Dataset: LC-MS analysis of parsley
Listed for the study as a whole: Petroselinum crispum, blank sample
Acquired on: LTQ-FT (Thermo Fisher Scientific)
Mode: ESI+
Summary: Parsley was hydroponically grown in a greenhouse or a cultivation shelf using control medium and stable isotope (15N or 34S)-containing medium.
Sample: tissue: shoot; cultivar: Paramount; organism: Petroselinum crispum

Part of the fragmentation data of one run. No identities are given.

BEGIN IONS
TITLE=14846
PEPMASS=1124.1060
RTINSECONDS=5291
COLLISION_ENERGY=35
509.323 7
514.411 11
557.736 18
591.966 19
681.262 15
709.577 24
799.591 37
806.029 13
829.192 14
840.020 12
860.506 38
875.697 17
877.888 24
889.771 21
892.573 18
924.083 10
991.137 96
992.168 14
993.193 21
994.400 9
1035.660 11
1036.392 27
1044.809 14
1059.818 18
1088.183 13
1089.451 49
1105.529 100
1107.183 15
END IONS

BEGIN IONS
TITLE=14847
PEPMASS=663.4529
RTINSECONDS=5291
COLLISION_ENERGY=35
491.350 5
495.287 4
551.360 56
602.377 4
607.309 100
644.684 12
645.455 9
END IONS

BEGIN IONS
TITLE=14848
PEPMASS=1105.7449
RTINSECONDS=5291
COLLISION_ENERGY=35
370.300 22
400.927 100
441.239 47
513.322 43
589.874 30
675.270 25
750.544 38
825.543 77
831.434 16
839.556 40
855.398 86
891.704 31
931.499 24
942.507 25
967.139 72
971.506 21
1069.682 25
1073.797 25
1077.280 79
1086.957 57
1088.493 24
END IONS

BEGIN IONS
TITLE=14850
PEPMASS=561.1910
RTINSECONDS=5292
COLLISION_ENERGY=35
233.128 11
274.971 14
291.272 16
319.383 12
335.231 18
356.113 19
359.876 14
373.293 25
389.338 25
391.390 13
393.388 15
394.392 26
409.336 11
411.403 13
435.383 68
446.689 10
449.264 35
451.406 11
473.418 10
499.194 15
501.349 26
508.402 14
524.359 18
525.531 27
530.419 20
542.482 81
543.419 100
551.329 10
END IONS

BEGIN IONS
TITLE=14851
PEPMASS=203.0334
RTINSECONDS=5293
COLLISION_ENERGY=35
130.958 21
146.929 43
158.957 100
175.040 36
END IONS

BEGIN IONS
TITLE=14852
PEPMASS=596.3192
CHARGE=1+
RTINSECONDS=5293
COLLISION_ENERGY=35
213.110 7
269.265 8
283.224 9
287.219 38
297.132 6
301.183 11
302.251 8
339.343 8
347.305 5
357.317 35
410.279 7
415.463 7
441.501 6
455.391 100
467.370 6
485.433 5
497.440 10
503.348 7
509.264 5
519.011 8
523.551 6
535.373 11
536.487 9
546.158 6
552.159 7
577.415 38
578.481 45
579.510 10
END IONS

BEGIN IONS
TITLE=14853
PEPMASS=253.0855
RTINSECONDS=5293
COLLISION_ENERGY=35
107.103 5
111.083 6
122.939 7
129.042 16
132.964 12
140.967 5
151.081 100
152.018 7
161.162 5
169.083 5
174.990 7
179.114 10
183.226 5
193.212 8
195.025 14
197.088 26
207.208 14
209.197 10
211.061 30
217.205 13
225.148 38
238.148 28
END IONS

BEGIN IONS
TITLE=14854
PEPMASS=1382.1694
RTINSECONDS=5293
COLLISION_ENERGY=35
566.539 100
859.778 17
983.696 32
1363.445 23
1364.626 21
END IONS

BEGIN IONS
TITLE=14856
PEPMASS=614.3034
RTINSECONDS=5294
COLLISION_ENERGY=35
221.172 10
307.202 10
323.189 9
325.030 10
331.094 11
332.215 9
365.378 9
367.377 9
375.027 15
396.484 11
409.706 9
421.494 15
425.374 16
428.702 14
430.365 10
465.461 19
504.940 11
553.364 20
554.333 18
556.440 10
567.303 11
569.711 10
578.594 12
581.542 12
585.530 10
595.415 100
596.239 43
597.156 36
END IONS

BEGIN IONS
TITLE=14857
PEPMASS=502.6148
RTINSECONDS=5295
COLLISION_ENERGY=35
184.917 19
214.180 9
299.805 15
318.204 16
321.141 11
331.979 17
335.331 11
340.257 17
344.225 12
349.335 10
367.353 10
401.420 14
403.339 10
405.128 36
410.342 11
421.302 19
443.199 20
446.217 11
447.941 11
453.392 9
456.304 12
458.835 14
467.238 9
471.788 14
475.421 32
484.492 100
485.289 66
485.898 13
END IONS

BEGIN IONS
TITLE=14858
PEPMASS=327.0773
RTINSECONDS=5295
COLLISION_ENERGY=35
128.963 5
143.060 5
153.083 5
171.083 4
213.083 8
215.057 24
227.081 7
228.238 9
229.249 10
233.000 21
249.195 9
251.062 8
291.120 7
309.221 100
END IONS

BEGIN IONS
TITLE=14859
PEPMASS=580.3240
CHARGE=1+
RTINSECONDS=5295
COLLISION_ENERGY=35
269.272 26
270.297 6
287.258 82
288.267 24
312.294 38
313.330 16
341.249 100
342.302 54
363.429 6
392.224 23
393.396 16
410.151 87
411.323 25
414.933 7
417.261 8
431.526 31
439.351 33
440.383 24
464.222 23
465.333 8
481.583 5
482.218 22
483.259 31
535.668 7
537.285 11
562.403 18
563.382 23
571.865 5
END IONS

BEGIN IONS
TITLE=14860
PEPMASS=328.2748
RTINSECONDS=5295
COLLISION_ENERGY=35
129.064 5
143.000 4
214.133 4
215.039 7
215.996 10
227.088 4
228.068 4
229.171 8
230.173 9
233.093 6
234.136 13
250.241 7
269.143 4
281.210 4
282.237 6
291.247 5
292.223 6
309.251 51
310.226 100
END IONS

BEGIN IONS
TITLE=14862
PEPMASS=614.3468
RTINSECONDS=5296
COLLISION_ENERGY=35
219.050 8
301.211 9
314.207 10
353.206 8
360.306 9
378.814 16
428.217 9
429.728 15
461.131 9
462.475 9
468.497 9
481.462 8
494.203 8
513.490 8
525.268 7
539.541 17
551.463 10
555.106 14
556.881 10
565.429 9
567.501 12
568.732 18
577.371 8
578.336 13
579.081 19
595.421 100
596.546 78
597.473 13
END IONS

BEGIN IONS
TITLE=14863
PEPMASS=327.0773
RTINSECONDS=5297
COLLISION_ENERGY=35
152.034 4
153.011 8
213.120 7
215.061 27
227.003 7
228.172 11
229.087 12
233.104 31
249.257 8
251.079 11
281.302 5
291.190 10
309.172 100
END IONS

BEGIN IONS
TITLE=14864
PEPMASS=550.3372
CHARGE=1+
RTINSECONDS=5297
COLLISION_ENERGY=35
195.033 8
208.922 13
238.202 9
301.243 15
326.406 10
377.747 9
379.955 14
391.335 26
392.454 14
400.884 8
407.677 46
408.430 100
409.484 97
419.453 9
436.294 12
476.092 12
488.386 12
489.579 24
491.041 22
497.216 8
504.788 15
506.339 13
512.069 8
514.588 24
515.325 8
527.405 9
531.474 84
532.337 66
END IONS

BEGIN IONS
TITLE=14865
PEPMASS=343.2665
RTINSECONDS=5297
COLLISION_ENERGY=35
307.294 7
314.375 10
324.394 37
325.284 100
END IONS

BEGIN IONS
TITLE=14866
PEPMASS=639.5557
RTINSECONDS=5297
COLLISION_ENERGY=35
234.984 6
311.325 6
347.306 8
361.319 5
369.225 8
371.145 12
387.214 8
388.231 6
389.283 53
406.978 18
413.471 6
476.210 7
495.509 8
545.798 7
548.934 10
551.206 5
579.381 18
580.550 7
581.502 17
583.515 5
586.499 6
596.014 6
603.522 5
607.322 26
610.937 6
611.586 14
621.307 100
622.346 25
END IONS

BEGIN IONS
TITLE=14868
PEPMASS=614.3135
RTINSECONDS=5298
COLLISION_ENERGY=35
277.304 12
303.758 9
357.266 10
377.998 10
384.350 7
403.460 9
417.362 8
441.292 7
465.465 11
471.417 12
513.804 13
521.594 16
540.171 12
541.955 9
553.433 10
555.576 12
565.399 12
567.132 14
568.731 10
569.716 12
573.274 7
576.911 13
577.683 8
578.401 10
591.234 7
595.358 100
596.448 45
597.337 16
END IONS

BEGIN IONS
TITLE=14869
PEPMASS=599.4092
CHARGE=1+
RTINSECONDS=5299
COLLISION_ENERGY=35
203.228 10
207.036 10
221.160 46
237.266 6
247.257 6
260.970 7
273.280 7
281.304 10
299.264 9
311.244 6
331.375 8
333.364 6
359.287 6
373.292 6
377.272 6
391.372 14
407.405 7
409.385 6
417.432 6
427.287 7
489.461 10
507.404 100
525.379 8
527.420 6
539.509 8
563.401 15
580.803 17
581.581 78
END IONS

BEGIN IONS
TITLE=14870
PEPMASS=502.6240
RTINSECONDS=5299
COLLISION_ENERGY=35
197.077 13
271.198 8
273.074 10
280.016 7
282.896 9
284.082 9
316.307 8
317.200 17
318.016 9
320.224 8
331.242 15
335.193 12
375.321 11
405.445 13
406.144 7
415.343 10
419.339 10
421.134 9
435.175 9
441.440 14
447.364 7
449.229 9
456.441 24
466.314 9
468.362 6
470.397 13
484.517 100
485.478 57
END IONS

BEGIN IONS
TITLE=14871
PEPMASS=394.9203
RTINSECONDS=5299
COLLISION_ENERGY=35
146.962 19
228.748 6
240.249 8
269.207 6
291.281 7
292.915 9
301.377 8
302.360 9
303.161 6
306.281 6
309.175 5
311.357 9
319.007 7
320.181 6
321.311 15
333.192 8
334.415 5
335.221 16
336.177 7
337.367 10
348.271 100
349.292 38
350.299 6
351.301 10
352.419 6
353.414 7
376.291 70
377.337 94
END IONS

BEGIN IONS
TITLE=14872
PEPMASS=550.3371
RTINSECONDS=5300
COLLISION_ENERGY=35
202.094 12
226.956 14
238.225 9
265.247 22
271.122 17
331.144 10
337.412 11
377.373 26
379.297 13
406.465 14
407.449 10
408.406 86
409.345 75
418.026 12
420.931 9
462.350 10
464.487 9
477.036 15
489.362 21
504.600 20
507.324 18
513.660 13
514.550 23
515.342 10
522.570 19
523.538 14
531.354 48
532.402 100
END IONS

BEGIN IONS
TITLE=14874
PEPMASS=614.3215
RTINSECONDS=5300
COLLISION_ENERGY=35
275.168 8
277.130 8
304.085 7
351.359 7
353.146 7
368.858 8
431.469 14
455.471 9
485.510 14
497.483 9
503.380 7
505.558 7
509.477 9
532.707 10
546.100 10
551.650 11
555.148 9
557.668 7
567.822 8
568.439 8
570.650 8
577.634 23
578.769 8
582.657 24
585.370 9
595.424 100
596.470 64
597.384 19
END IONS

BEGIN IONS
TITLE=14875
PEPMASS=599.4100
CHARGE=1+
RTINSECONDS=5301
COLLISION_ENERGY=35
221.204 23
223.155 6
236.820 9
243.279 5
247.216 7
275.342 6
287.349 8
319.393 6
361.380 10
364.222 8
365.268 10
373.392 6
377.351 9
383.366 6
391.419 13
401.241 8
427.381 5
453.492 5
489.309 11
493.497 12
507.421 100
515.692 6
519.665 6
525.558 6
538.026 6
553.365 6
563.533 24
581.393 81
END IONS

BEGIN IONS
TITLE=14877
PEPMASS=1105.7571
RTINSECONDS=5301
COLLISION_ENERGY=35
563.680 56
661.352 21
713.617 45
761.387 21
791.502 82
793.293 13
819.759 41
827.471 21
856.045 15
886.921 71
924.462 17
929.700 100
941.617 70
971.395 65
984.796 90
1003.334 39
1025.260 17
1045.490 16
1060.014 50
1087.617 22
END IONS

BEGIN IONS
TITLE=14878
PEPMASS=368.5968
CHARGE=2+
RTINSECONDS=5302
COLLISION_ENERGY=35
191.248 5
227.188 6
244.823 6
266.001 7
269.097 8
275.357 4
279.746 6
280.992 4
285.452 8
294.530 12
295.270 7
296.126 5
297.102 6
309.133 8
310.141 8
311.394 11
322.270 8
323.268 8
324.324 10
325.393 5
326.421 8
327.237 41
332.640 10
340.338 14
341.376 6
350.276 100
351.191 64
END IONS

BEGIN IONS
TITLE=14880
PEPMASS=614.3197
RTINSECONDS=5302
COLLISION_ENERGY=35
289.272 11
324.771 7
331.362 7
333.338 15
389.372 9
431.406 9
481.197 11
484.594 9
495.769 8
498.425 9
525.463 13
537.154 8
539.587 7
540.401 7
543.139 18
543.888 7
553.339 8
567.523 9
570.638 7
572.801 18
577.621 30
578.667 15
581.649 9
583.369 19
594.956 30
595.613 100
596.663 73
605.379 10
END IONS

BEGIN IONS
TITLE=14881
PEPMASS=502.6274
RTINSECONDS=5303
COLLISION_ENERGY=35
190.988 9
253.173 12
306.249 13
307.155 10
312.873 8
349.236 8
352.380 11
358.794 9
360.296 9
361.194 9
363.158 8
371.333 13
387.349 10
403.978 14
405.444 12
433.392 13
445.655 9
447.756 8
452.239 9
458.341 22
459.307 12
467.041 31
471.392 9
473.975 10
475.320 22
484.421 96
485.444 100
486.780 15
END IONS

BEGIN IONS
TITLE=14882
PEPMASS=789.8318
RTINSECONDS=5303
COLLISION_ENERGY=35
320.169 21
335.719 47
361.230 19
422.449 18
465.096 24
521.494 43
535.384 21
553.536 18
587.549 22
611.134 19
633.334 20
659.477 25
665.542 25
677.477 33
684.699 21
691.443 24
727.564 26
729.480 24
732.992 17
743.641 47
745.137 57
745.885 41
746.535 20
753.613 67
755.732 20
762.406 23
771.418 100
772.688 25
END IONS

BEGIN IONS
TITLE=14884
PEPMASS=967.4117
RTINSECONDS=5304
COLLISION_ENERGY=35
319.000 17
435.379 30
555.163 16
593.920 18
629.467 19
635.669 21
655.488 17
663.294 17
697.594 27
713.853 23
771.786 12
805.760 13
832.246 18
836.086 20
853.978 14
860.448 19
868.005 12
891.700 14
903.166 12
906.368 23
909.562 25
922.556 32
923.486 44
935.022 61
937.559 14
948.522 100
949.281 49
950.022 67
END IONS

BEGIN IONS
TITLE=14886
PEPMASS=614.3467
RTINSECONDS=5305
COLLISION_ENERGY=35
336.224 9
343.276 9
353.237 8
367.139 19
371.385 8
387.338 12
389.208 8
425.270 12
441.327 14
463.364 12
479.081 12
485.492 11
520.810 13
526.820 9
539.691 12
549.590 8
551.485 11
555.289 10
556.063 10
567.780 12
568.592 10
569.491 11
577.447 15
578.160 9
579.083 19
595.461 100
596.575 43
597.366 21
END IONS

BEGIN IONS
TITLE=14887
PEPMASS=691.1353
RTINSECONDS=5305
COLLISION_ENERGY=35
252.938 14
272.116 12
347.349 17
412.186 15
422.057 13
445.456 15
454.851 18
463.774 12
489.305 12
491.206 19
528.604 11
538.536 14
540.197 12
556.609 30
558.973 18
561.895 14
577.589 10
589.120 27
616.805 12
617.494 19
622.718 26
629.527 15
633.344 12
645.627 12
648.233 11
654.605 18
672.412 100
673.318 81
END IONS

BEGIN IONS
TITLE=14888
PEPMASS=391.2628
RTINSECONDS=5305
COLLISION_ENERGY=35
149.038 26
167.019 7
171.120 8
197.147 8
209.046 8
211.195 9
213.203 8
227.222 7
233.167 10
237.301 7
251.203 12
263.274 8
277.200 9
279.236 17
282.233 10
289.169 12
295.355 13
299.361 8
307.274 10
317.215 12
333.317 7
335.314 8
345.195 11
347.229 7
349.387 8
355.415 9
363.432 18
373.236 100
END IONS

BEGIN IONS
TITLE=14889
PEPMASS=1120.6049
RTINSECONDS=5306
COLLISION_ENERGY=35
333.350 20
517.180 28
521.409 44
622.231 76
737.518 64
767.295 42
790.883 100
822.624 72
847.131 94
853.704 13
878.184 28
908.688 85
926.508 34
948.663 60
969.940 38
985.347 65
989.927 31
1016.937 63
1021.070 54
1049.764 17
1074.376 28
1083.988 40
1101.257 38
1101.934 37
END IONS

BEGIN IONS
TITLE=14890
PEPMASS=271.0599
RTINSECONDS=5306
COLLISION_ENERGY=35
202.981 100
253.172 6
END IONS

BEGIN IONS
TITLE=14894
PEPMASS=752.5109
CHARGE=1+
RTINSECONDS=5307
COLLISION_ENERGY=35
277.205 16
477.542 5
572.635 5
579.341 4
590.452 57
604.341 4
605.435 7
607.691 4
623.305 9
733.564 5
734.812 41
735.493 100
END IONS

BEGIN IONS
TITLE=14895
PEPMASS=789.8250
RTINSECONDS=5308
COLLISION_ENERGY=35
347.315 17
451.417 16
483.313 27
501.012 16
503.441 15
506.391 18
533.348 22
571.581 21
605.379 21
610.693 25
617.429 41
648.974 29
654.912 15
659.324 19
689.571 16
691.296 19
698.254 20
699.307 18
720.966 17
727.631 26
729.762 19
733.311 36
743.654 23
744.894 31
753.108 50
771.012 23
771.795 100
772.485 25
END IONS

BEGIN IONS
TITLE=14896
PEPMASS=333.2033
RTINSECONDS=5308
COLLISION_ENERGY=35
145.136 8
195.146 5
287.100 13
291.009 5
302.254 4
305.146 10
315.176 100
END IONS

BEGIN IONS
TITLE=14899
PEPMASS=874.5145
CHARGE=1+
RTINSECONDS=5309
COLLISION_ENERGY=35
340.026 22
410.324 23
516.499 21
530.405 17
533.556 12
546.179 14
565.556 33
576.394 33
591.554 14
603.674 13
607.308 12
617.244 19
620.201 15
631.530 15
636.125 13
637.424 22
659.099 24
663.434 25
715.615 25
744.515 15
745.647 26
759.963 20
771.778 14
773.366 31
815.683 25
843.919 21
855.728 87
856.606 100
END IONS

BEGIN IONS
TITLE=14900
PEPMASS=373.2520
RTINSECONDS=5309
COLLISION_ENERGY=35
157.106 12
169.022 14
197.180 23
209.125 13
210.918 28
221.175 18
223.174 15
229.281 11
253.183 16
263.165 30
264.042 13
265.237 30
275.279 20
277.124 24
281.349 18
283.247 15
289.336 19
299.241 19
313.175 14
317.220 32
326.393 21
329.338 30
331.319 21
332.055 11
345.338 45
354.656 97
355.328 100
357.155 12
END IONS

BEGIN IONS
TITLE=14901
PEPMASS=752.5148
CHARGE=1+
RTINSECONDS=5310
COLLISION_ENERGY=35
233.237 5
352.988 4
381.460 4
403.269 5
590.427 43
691.614 5
706.339 9
716.669 8
734.636 15
735.393 100
END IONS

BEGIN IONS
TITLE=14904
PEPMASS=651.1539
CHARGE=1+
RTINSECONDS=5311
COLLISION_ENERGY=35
271.163 100
433.084 5
475.167 5
519.133 60
565.234 5
632.557 4
END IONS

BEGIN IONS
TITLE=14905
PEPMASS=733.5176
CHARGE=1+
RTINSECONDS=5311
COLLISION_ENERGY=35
220.964 13
287.255 20
289.230 16
325.166 34
351.378 17
359.198 15
361.375 12
363.243 13
381.338 16
421.460 17
433.202 16
437.383 12
459.387 13
483.435 20
491.263 42
513.507 31
521.587 13
525.547 54
535.282 12
553.461 28
561.687 18
599.447 94
623.772 20
641.441 33
673.257 21
697.830 52
715.344 100
716.225 22
END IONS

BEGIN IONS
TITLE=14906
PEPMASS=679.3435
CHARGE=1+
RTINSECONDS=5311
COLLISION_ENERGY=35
350.019 11
360.896 13
441.445 12
447.113 13
475.299 11
489.343 10
505.543 9
507.315 41
515.530 13
516.685 16
534.314 16
548.633 9
558.710 12
574.598 10
577.679 17
579.629 14
583.230 17
591.435 11
607.276 11
617.406 19
632.707 15
634.532 15
635.524 20
641.485 20
647.550 10
649.418 15
660.750 63
661.633 100
END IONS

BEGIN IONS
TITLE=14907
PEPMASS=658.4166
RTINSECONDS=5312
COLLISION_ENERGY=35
311.080 15
351.240 18
392.403 16
458.364 24
461.481 94
469.673 14
479.275 15
517.654 28
522.399 14
542.561 15
547.586 17
568.338 15
570.434 27
577.007 21
582.810 26
598.593 16
599.864 35
602.465 36
605.547 27
611.843 24
612.783 19
623.287 23
625.911 36
635.199 15
639.569 53
640.550 100
641.409 37
643.181 18
END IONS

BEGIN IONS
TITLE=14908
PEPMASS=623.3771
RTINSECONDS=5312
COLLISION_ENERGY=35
307.168 15
311.339 7
349.340 8
351.238 8
367.252 12
371.269 12
413.294 7
433.395 12
477.307 18
510.343 9
521.447 7
537.363 26
562.004 13
562.996 23
563.783 13
564.563 10
565.437 15
567.217 9
576.222 8
577.205 12
579.494 7
586.668 11
588.362 8
590.431 11
604.518 24
605.436 100
606.488 13
613.911 12
END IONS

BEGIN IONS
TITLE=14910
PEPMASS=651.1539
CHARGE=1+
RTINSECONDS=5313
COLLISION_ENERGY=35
271.053 100
433.215 4
519.211 68
565.349 5
633.451 5
END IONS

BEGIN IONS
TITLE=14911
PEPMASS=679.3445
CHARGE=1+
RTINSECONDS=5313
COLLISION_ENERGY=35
349.062 11
379.193 15
429.488 11
433.211 11
435.319 10
447.180 15
460.362 11
467.404 13
483.577 11
505.813 14
507.389 75
535.248 10
544.837 12
547.466 11
560.427 15
603.483 11
605.260 23
607.456 25
611.313 20
619.218 16
632.771 14
633.628 12
635.517 14
642.481 15
655.720 10
660.539 51
661.480 100
669.597 14
END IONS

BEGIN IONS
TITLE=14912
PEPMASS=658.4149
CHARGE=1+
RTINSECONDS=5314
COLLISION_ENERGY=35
229.038 12
278.299 10
297.283 15
369.314 14
459.363 10
461.247 100
461.915 10
470.397 13
503.924 9
517.399 15
518.329 10
527.611 9
528.806 11
577.762 10
581.679 16
587.451 11
596.669 11
597.740 10
600.453 22
604.343 17
605.520 59
612.788 15
614.335 15
639.595 45
640.348 79
641.067 41
642.414 10
650.184 16
END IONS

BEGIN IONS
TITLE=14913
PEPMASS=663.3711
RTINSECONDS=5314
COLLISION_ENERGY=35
413.356 19
491.357 100
551.272 9
607.410 17
END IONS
